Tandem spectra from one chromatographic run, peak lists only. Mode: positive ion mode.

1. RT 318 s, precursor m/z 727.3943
211.064 23 / 215.058 13 / 217.074 27 / 227.063 11 / 229.074 66 / 231.091 13 / 233.070 13 / 241.072 13 / 245.066 13 / 247.085 100 / 248.087 12 / 255.091 20 / 257.070 14 / 259.082 34 / 271.083 18 / 273.101 29 / 275.081 14 / 283.081 17

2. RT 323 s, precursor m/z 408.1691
121.029 25 / 122.033 3 / 149.061 100 / 150.065 10 / 167.070 12 / 195.099 6 / 217.083 13 / 235.098 4 / 241.036 5 / 259.049 42 / 260.050 4 / 269.066 4 / 279.091 3 / 287.079 17 / 288.084 3 / 297.100 10 / 315.111 43 / 316.116 5

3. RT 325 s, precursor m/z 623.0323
269.939 5 / 289.945 7 / 290.926 4 / 331.952 12 / 351.959 9 / 353.954 5 / 393.969 21 / 413.977 16 / 415.973 14 / 455.987 21 / 457.983 7 / 475.992 23 / 477.988 38 / 478.988 5 / 540.005 100 / 541.007 11 / 558.016 32 / 623.032 89

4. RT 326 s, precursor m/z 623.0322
289.942 6 / 291.939 5 / 329.957 5 / 331.954 10 / 351.960 10 / 353.957 6 / 393.971 20 / 413.973 14 / 415.971 17 / 455.987 19 / 457.983 6 / 475.994 23 / 477.988 37 / 478.992 5 / 540.006 99 / 541.007 10 / 558.016 32 / 623.032 100

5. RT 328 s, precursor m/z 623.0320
289.943 6 / 290.924 4 / 331.952 11 / 333.949 4 / 351.960 8 / 353.955 4 / 393.971 23 / 413.976 11 / 415.971 15 / 455.987 17 / 457.982 6 / 475.993 21 / 477.988 38 / 478.989 5 / 540.006 95 / 541.006 10 / 558.016 32 / 623.031 100

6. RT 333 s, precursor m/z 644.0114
124.930 5 / 175.108 5 / 196.114 6 / 245.113 6 / 293.207 5 / 318.303 7 / 331.145 8 / 331.188 100 / 332.192 30 / 333.158 5 / 333.203 39 / 334.204 13 / 335.218 71 / 336.174 6 / 336.221 8 / 365.167 6 / 422.149 5 / 602.050 6

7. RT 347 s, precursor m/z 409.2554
113.026 16 / 156.043 30 / 169.048 100 / 170.057 13 / 183.060 29 / 225.115 41 / 226.112 13 / 239.127 17 / 251.127 12 / 280.163 51 / 281.138 66 / 282.138 16 / 293.170 12 / 321.168 65 / 322.171 21 / 349.164 16 / 367.177 12 / 409.258 14

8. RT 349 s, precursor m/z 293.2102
98.061 4 / 105.059 4 / 108.093 5 / 109.103 4 / 111.122 6 / 121.031 5 / 121.104 6 / 133.107 6 / 148.121 4 / 151.111 5 / 164.122 4 / 165.124 4 / 173.117 4 / 202.107 10 / 236.141 4 / 272.144 4 / 273.168 3 / 293.209 100

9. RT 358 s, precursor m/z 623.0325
287.947 5 / 289.944 6 / 331.953 14 / 333.949 5 / 351.960 9 / 393.970 20 / 395.970 5 / 413.976 15 / 415.972 13 / 455.988 19 / 457.982 6 / 475.992 23 / 477.989 40 / 478.984 5 / 540.006 100 / 541.009 12 / 558.017 35 / 623.032 100

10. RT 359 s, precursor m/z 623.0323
287.946 5 / 289.944 8 / 331.953 13 / 351.960 10 / 353.954 5 / 393.969 25 / 395.965 6 / 413.976 15 / 415.970 14 / 455.986 21 / 457.984 8 / 475.995 27 / 477.990 41 / 478.987 5 / 540.006 100 / 541.007 11 / 558.016 34 / 623.032 91

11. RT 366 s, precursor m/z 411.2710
96.023 3 / 113.024 7 / 135.115 4 / 139.036 6 / 156.038 14 / 169.049 19 / 184.080 3 / 197.082 3 / 211.094 6 / 213.095 4 / 255.231 12 / 281.134 100 / 282.143 10 / 283.144 3 / 310.174 4 / 312.288 12 / 353.193 3 / 393.267 3

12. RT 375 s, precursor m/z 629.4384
207.099 8 / 247.130 17 / 248.135 3 / 317.208 100 / 318.211 20 / 319.217 3 / 335.222 6 / 336.219 4 / 339.189 3 / 351.182 7 / 369.195 11 / 370.198 3

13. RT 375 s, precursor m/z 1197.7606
183.155 7 / 187.146 8 / 211.144 7 / 212.109 11 / 217.135 6 / 282.183 6 / 293.158 6 / 293.207 6 / 317.206 9 / 339.185 8 / 352.191 7 / 384.267 6 / 438.272 6 / 487.229 6 / 496.362 7 / 497.358 7 / 600.297 7 / 1197.761 100

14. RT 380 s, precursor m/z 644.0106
159.115 9 / 163.115 10 / 170.122 9 / 173.133 9 / 269.184 9 / 317.208 52 / 334.160 10 / 335.225 8 / 341.202 9 / 343.220 33 / 349.149 39 / 349.235 100 / 350.242 24 / 351.289 10 / 353.211 8 / 367.153 41 / 368.162 9 / 369.190 12

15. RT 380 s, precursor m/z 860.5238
184.075 100 / 256.129 18 / 296.198 18 / 355.196 42 / 381.248 23 / 440.246 66 / 441.254 12 / 442.264 15 / 568.313 14 / 612.404 33 / 613.411 9 / 626.423 27 / 653.371 13 / 667.377 26 / 668.383 14 / 737.453 10 / 738.409 11 / 809.449 11

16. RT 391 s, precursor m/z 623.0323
289.941 7 / 290.927 5 / 331.953 12 / 351.959 6 / 353.956 6 / 393.969 21 / 395.967 5 / 413.975 15 / 415.972 14 / 455.987 18 / 457.984 6 / 475.992 23 / 477.988 35 / 478.990 5 / 540.006 100 / 541.008 10 / 558.017 35 / 623.032 95

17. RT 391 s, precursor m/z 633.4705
207.100 21 / 319.224 100 / 320.226 21 / 321.230 3 / 337.232 6

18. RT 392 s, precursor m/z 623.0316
287.946 5 / 289.943 7 / 290.926 5 / 331.953 12 / 351.959 9 / 393.971 24 / 395.966 5 / 413.978 15 / 415.973 12 / 455.989 19 / 457.980 7 / 475.994 23 / 477.989 37 / 540.007 100 / 541.007 11 / 558.017 34 / 559.022 5 / 623.033 89

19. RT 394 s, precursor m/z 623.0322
269.937 6 / 289.943 9 / 331.953 12 / 351.960 9 / 373.963 5 / 393.970 22 / 395.964 5 / 413.976 13 / 415.973 15 / 455.986 19 / 457.986 5 / 475.993 22 / 477.989 43 / 478.988 6 / 540.005 100 / 541.007 12 / 558.016 32 / 623.032 97

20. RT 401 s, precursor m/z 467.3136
97.101 3 / 105.074 4 / 121.067 4 / 124.128 3 / 133.081 4 / 151.122 4 / 165.131 5 / 175.150 4 / 177.161 4 / 179.102 3 / 245.060 4 / 247.144 4 / 256.973 4 / 290.167 4 / 295.233 5 / 465.297 4 / 465.336 4 / 467.310 100

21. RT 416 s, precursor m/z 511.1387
95.090 8 / 112.122 8 / 123.119 12 / 145.100 10 / 165.124 8 / 189.164 14 / 225.147 10 / 256.299 11 / 284.331 10 / 423.085 60 / 424.089 18 / 425.085 10 / 467.047 9 / 467.108 60 / 468.115 31 / 508.578 100 / 509.276 15 / 509.587 74

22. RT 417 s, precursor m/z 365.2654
95.085 6 / 117.072 5 / 135.120 6 / 184.075 5 / 192.145 5 / 211.064 5 / 235.131 100 / 236.135 4 / 276.148 5 / 288.233 4 / 306.274 8 / 307.277 6 / 317.176 6 / 324.257 8 / 324.287 12 / 325.299 6 / 332.189 6 / 363.280 10

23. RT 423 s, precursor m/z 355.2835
100.117 3 / 147.117 2 / 173.079 2 / 175.146 3 / 184.070 3 / 258.171 2 / 259.173 2 / 283.317 2 / 284.337 3 / 296.331 100 / 296.793 2 / 297.334 16 / 298.330 4 / 311.301 2 / 336.363 2 / 338.376 94 / 339.378 15 / 355.280 71

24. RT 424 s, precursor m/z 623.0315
289.942 7 / 291.938 5 / 331.955 11 / 351.960 9 / 353.955 5 / 373.965 5 / 393.971 27 / 413.975 15 / 415.971 15 / 455.986 19 / 457.987 6 / 475.994 23 / 477.989 39 / 478.991 5 / 540.005 96 / 541.007 14 / 558.016 35 / 623.032 100

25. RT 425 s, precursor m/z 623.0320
269.936 5 / 287.947 6 / 289.944 9 / 291.938 5 / 331.955 11 / 351.960 8 / 393.971 25 / 413.977 14 / 415.971 13 / 455.986 18 / 457.981 5 / 475.994 20 / 477.989 37 / 540.006 100 / 541.010 13 / 558.016 34 / 559.018 4 / 623.032 83

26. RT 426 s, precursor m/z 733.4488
184.073 21 / 211.055 24 / 317.203 19 / 322.139 20 / 335.218 35 / 392.243 17 / 423.233 28 / 435.235 26 / 447.239 24 / 463.266 17 / 487.268 100 / 488.265 39 / 501.282 21 / 502.286 20 / 557.345 31 / 575.349 51 / 576.362 29 / 599.316 27

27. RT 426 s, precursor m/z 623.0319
269.936 6 / 287.947 7 / 289.941 6 / 290.928 5 / 331.951 13 / 351.960 9 / 353.957 5 / 393.970 24 / 413.977 19 / 415.972 14 / 455.988 23 / 457.983 6 / 475.992 22 / 477.987 42 / 540.006 100 / 541.006 13 / 558.018 34 / 623.033 88

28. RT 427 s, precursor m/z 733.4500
184.074 25 / 207.094 20 / 211.056 17 / 223.132 30 / 263.128 24 / 317.206 20 / 322.140 19 / 335.143 26 / 407.238 23 / 435.232 21 / 436.245 21 / 447.234 100 / 448.243 35 / 487.261 30 / 501.276 19 / 557.349 23 / 575.362 34 / 576.347 17

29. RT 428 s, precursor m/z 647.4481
189.122 16 / 195.102 53 / 207.099 23 / 247.133 100 / 248.133 22 / 251.123 40 / 317.208 28 / 319.223 22 / 333.204 16 / 335.218 94 / 336.225 20 / 351.212 23 / 353.225 20 / 519.330 36 / 559.371 36 / 560.357 16 / 645.425 19 / 647.457 32

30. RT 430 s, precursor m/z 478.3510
134.096 3 / 152.108 36 / 153.110 2 / 180.102 100 / 181.103 14 / 182.107 3 / 307.110 3

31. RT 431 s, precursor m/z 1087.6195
331.189 25 / 405.221 20 / 443.240 19 / 587.341 19 / 613.342 22 / 627.356 22 / 629.353 23 / 643.338 23 / 657.354 19 / 666.645 65 / 667.388 19 / 667.651 27 / 713.394 21 / 737.416 26 / 771.428 43 / 929.524 31 / 1053.601 19 / 1087.627 100

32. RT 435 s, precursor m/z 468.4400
102.092 11 / 123.117 4 / 311.293 62 / 312.296 12 / 328.321 11 / 368.351 100 / 369.355 22 / 370.357 3 / 468.440 31

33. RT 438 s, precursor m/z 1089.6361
481.292 34 / 529.297 34 / 573.342 35 / 589.338 38 / 613.327 32 / 629.437 51 / 631.451 66 / 632.452 25 / 647.437 25 / 666.643 55 / 667.642 40 / 739.429 31 / 773.438 49 / 931.539 37 / 932.558 34 / 1043.599 45 / 1087.603 46 / 1089.639 100

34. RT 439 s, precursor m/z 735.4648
207.097 62 / 211.059 35 / 223.130 94 / 263.127 68 / 335.149 59 / 335.221 56 / 375.178 34 / 405.221 42 / 407.236 36 / 423.242 71 / 447.237 52 / 463.267 51 / 501.283 53 / 577.369 100 / 613.373 40 / 647.375 75 / 648.382 36 / 735.462 40

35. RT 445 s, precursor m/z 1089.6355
331.184 25 / 333.204 24 / 429.224 20 / 657.363 24 / 666.637 35 / 667.645 22 / 739.434 23 / 769.465 28 / 931.551 28 / 932.544 21 / 933.562 20 / 971.574 24 / 1043.598 19 / 1055.621 34 / 1056.637 22 / 1057.655 19 / 1087.627 19 / 1089.635 100

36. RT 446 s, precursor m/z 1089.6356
181.048 23 / 333.212 28 / 347.184 28 / 475.272 22 / 531.297 31 / 545.340 25 / 625.371 22 / 629.376 26 / 631.355 23 / 665.391 21 / 666.633 100 / 667.647 40 / 809.486 23 / 933.553 24 / 1055.621 39 / 1057.650 32 / 1087.624 26 / 1089.630 57

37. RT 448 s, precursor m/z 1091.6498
207.096 17 / 277.141 18 / 331.191 18 / 347.184 16 / 601.326 24 / 603.349 21 / 641.365 24 / 666.640 45 / 667.651 20 / 715.412 17 / 739.443 17 / 773.438 20 / 931.547 16 / 933.561 51 / 934.561 29 / 1045.622 20 / 1089.644 53 / 1091.655 100

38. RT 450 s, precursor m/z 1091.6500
177.128 20 / 405.227 22 / 589.336 32 / 613.335 21 / 627.345 21 / 666.640 49 / 667.645 22 / 715.447 27 / 739.432 20 / 773.450 41 / 787.462 29 / 932.543 22 / 933.556 70 / 934.565 31 / 1045.606 21 / 1057.652 21 / 1089.640 71 / 1091.652 100

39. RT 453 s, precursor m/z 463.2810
95.088 3 / 135.012 4 / 155.103 3 / 163.158 3 / 191.071 3 / 202.097 3 / 230.149 3 / 236.104 3 / 243.219 3 / 297.184 3 / 301.216 3 / 327.262 3 / 337.221 3 / 355.223 56 / 356.224 10 / 373.228 6 / 418.007 4 / 463.278 100

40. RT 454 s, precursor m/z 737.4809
139.039 47 / 207.100 46 / 223.132 100 / 263.124 58 / 335.145 81 / 349.163 41 / 389.226 41 / 405.226 40 / 405.262 39 / 407.239 52 / 423.236 67 / 435.235 48 / 447.234 59 / 461.261 41 / 573.340 41 / 577.370 89 / 607.353 49 / 737.480 96

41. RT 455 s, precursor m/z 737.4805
207.097 56 / 211.060 37 / 223.129 52 / 253.105 40 / 263.126 55 / 319.228 37 / 333.202 37 / 335.144 75 / 407.239 39 / 423.232 93 / 435.233 40 / 447.235 69 / 461.246 54 / 474.379 45 / 573.346 51 / 577.372 86 / 607.345 58 / 737.485 100

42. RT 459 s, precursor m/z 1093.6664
281.135 10 / 333.205 13 / 353.156 10 / 389.238 13 / 405.224 14 / 457.259 11 / 585.342 13 / 589.338 10 / 601.326 9 / 657.357 11 / 715.442 12 / 725.426 10 / 749.451 11 / 933.562 14 / 934.561 16 / 1090.665 11 / 1091.665 27 / 1093.664 100

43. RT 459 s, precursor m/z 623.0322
289.945 10 / 291.938 5 / 311.946 5 / 329.955 6 / 331.954 13 / 351.962 10 / 393.970 27 / 413.977 18 / 415.971 17 / 455.986 20 / 457.982 7 / 475.994 22 / 477.987 43 / 540.007 100 / 541.009 12 / 558.017 39 / 620.707 6 / 623.032 96

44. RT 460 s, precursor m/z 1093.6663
333.207 12 / 417.220 8 / 571.321 10 / 587.360 8 / 589.329 10 / 601.338 11 / 641.362 9 / 643.385 10 / 667.639 10 / 727.426 9 / 769.447 10 / 787.470 10 / 933.561 28 / 934.555 13 / 1005.587 18 / 1059.661 13 / 1091.652 26 / 1093.675 100

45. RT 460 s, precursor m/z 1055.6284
429.223 50 / 589.346 37 / 613.344 34 / 629.356 72 / 641.363 38 / 669.379 34 / 669.410 32 / 721.433 34 / 739.439 94 / 741.420 43 / 793.491 48 / 851.502 52 / 897.539 68 / 898.543 37 / 899.552 40 / 1009.583 40 / 1010.595 38 / 1055.627 100

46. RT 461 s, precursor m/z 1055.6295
429.221 33 / 613.350 34 / 629.362 63 / 641.357 34 / 653.368 58 / 669.387 32 / 739.436 56 / 740.450 30 / 741.442 32 / 811.469 37 / 851.499 46 / 852.492 31 / 897.545 49 / 898.540 33 / 899.548 29 / 1009.587 44 / 1021.630 35 / 1055.632 100

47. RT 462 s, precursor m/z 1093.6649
589.336 12 / 601.336 11 / 615.348 10 / 627.349 15 / 629.361 12 / 655.380 11 / 741.447 12 / 773.439 12 / 931.552 11 / 933.554 40 / 934.549 16 / 1003.557 19 / 1004.578 11 / 1005.584 12 / 1089.636 17 / 1090.635 13 / 1091.651 74 / 1093.663 100

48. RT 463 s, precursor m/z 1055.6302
331.188 36 / 389.226 43 / 405.232 43 / 529.273 45 / 573.332 34 / 627.347 36 / 629.360 57 / 657.398 35 / 669.397 39 / 737.433 36 / 741.426 40 / 753.442 46 / 811.467 36 / 833.497 38 / 863.523 52 / 897.537 61 / 1009.591 35 / 1055.637 100

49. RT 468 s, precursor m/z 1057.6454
331.188 24 / 405.224 21 / 629.365 48 / 653.366 27 / 683.421 23 / 699.449 21 / 741.444 37 / 793.454 21 / 795.498 34 / 811.460 36 / 812.468 21 / 865.534 32 / 899.554 42 / 900.562 21 / 969.553 29 / 1011.601 20 / 1055.634 23 / 1057.644 100

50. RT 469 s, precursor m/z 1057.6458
589.332 51 / 601.333 27 / 629.367 53 / 630.372 21 / 641.366 26 / 653.365 38 / 723.441 28 / 724.446 22 / 741.452 74 / 742.463 34 / 795.504 30 / 811.466 23 / 853.514 24 / 899.551 67 / 900.549 32 / 901.563 24 / 1011.601 34 / 1057.645 100

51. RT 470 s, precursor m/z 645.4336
121.105 10 / 207.098 100 / 208.095 11 / 221.116 21 / 233.118 10 / 239.123 10 / 247.132 16 / 279.121 12 / 317.210 23 / 333.202 28 / 337.238 12 / 349.230 14 / 367.211 36 / 367.240 18 / 368.214 11 / 515.297 14 / 543.324 11 / 643.418 10

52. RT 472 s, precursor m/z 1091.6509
265.141 26 / 389.228 32 / 417.230 31 / 461.255 35 / 561.340 25 / 571.337 29 / 573.347 27 / 577.343 45 / 589.344 36 / 601.331 35 / 603.350 31 / 641.372 27 / 643.392 25 / 666.645 43 / 725.470 26 / 933.556 40 / 1089.625 35 / 1091.643 100

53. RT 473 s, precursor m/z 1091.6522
305.133 25 / 377.155 24 / 417.220 26 / 487.261 23 / 515.258 24 / 559.325 22 / 571.325 22 / 577.328 22 / 587.357 22 / 601.338 22 / 613.349 24 / 615.355 31 / 629.368 27 / 666.644 32 / 731.477 22 / 761.440 28 / 933.556 31 / 1091.653 100

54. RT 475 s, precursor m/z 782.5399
184.074 100 / 185.042 10 / 201.037 34 / 202.043 9 / 203.052 24 / 312.119 15 / 313.124 11 / 320.255 22 / 330.151 7 / 390.297 25 / 391.301 7 / 404.312 14 / 498.303 6 / 554.332 14 / 582.367 10 / 583.365 10 / 612.368 13 / 782.538 30

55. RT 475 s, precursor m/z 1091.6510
417.222 25 / 431.235 18 / 543.333 24 / 577.324 25 / 589.328 32 / 590.345 17 / 601.325 22 / 615.336 18 / 627.344 27 / 641.377 17 / 667.637 24 / 713.392 16 / 761.444 17 / 787.466 17 / 855.547 16 / 933.554 35 / 934.567 19 / 1091.648 100

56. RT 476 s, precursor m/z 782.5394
184.073 100 / 185.076 4 / 201.037 12 / 203.052 10 / 313.126 5 / 320.253 6 / 390.300 7 / 404.309 4 / 554.328 3 / 582.357 2 / 583.364 2 / 599.507 2 / 612.377 3 / 782.539 8

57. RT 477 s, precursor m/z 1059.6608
331.186 22 / 335.218 18 / 629.364 26 / 641.362 17 / 643.382 23 / 683.380 18 / 741.430 17 / 755.472 18 / 813.480 27 / 867.553 23 / 901.562 35 / 902.576 21 / 971.577 26 / 972.569 20 / 1013.616 19 / 1025.659 20 / 1057.647 42 / 1059.662 100

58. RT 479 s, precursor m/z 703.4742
153.051 18 / 209.115 35 / 211.058 20 / 247.130 38 / 303.156 44 / 317.207 18 / 335.218 41 / 351.177 24 / 375.177 19 / 391.247 33 / 463.270 32 / 486.294 27 / 503.296 32 / 527.298 96 / 528.297 37 / 597.375 42 / 615.387 100 / 616.386 27

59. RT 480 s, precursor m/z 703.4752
198.053 26 / 211.059 39 / 223.130 37 / 303.153 29 / 311.147 26 / 317.208 27 / 335.217 54 / 391.246 41 / 433.256 29 / 446.258 28 / 463.266 72 / 475.270 31 / 502.363 36 / 503.292 27 / 527.299 58 / 597.378 46 / 615.387 100 / 616.389 33

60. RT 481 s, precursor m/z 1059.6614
589.333 28 / 601.335 19 / 603.351 17 / 613.337 23 / 629.363 20 / 643.385 18 / 739.438 21 / 741.451 29 / 755.472 18 / 773.449 19 / 813.476 23 / 901.565 35 / 902.572 33 / 971.572 23 / 1013.618 22 / 1025.653 20 / 1026.663 17 / 1059.665 100

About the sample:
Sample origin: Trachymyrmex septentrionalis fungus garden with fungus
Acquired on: maXis
Strain: JKS1884
Method: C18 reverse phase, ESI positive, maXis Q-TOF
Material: fungus garden
Extract: dichloromethane-methanol 2:1
Data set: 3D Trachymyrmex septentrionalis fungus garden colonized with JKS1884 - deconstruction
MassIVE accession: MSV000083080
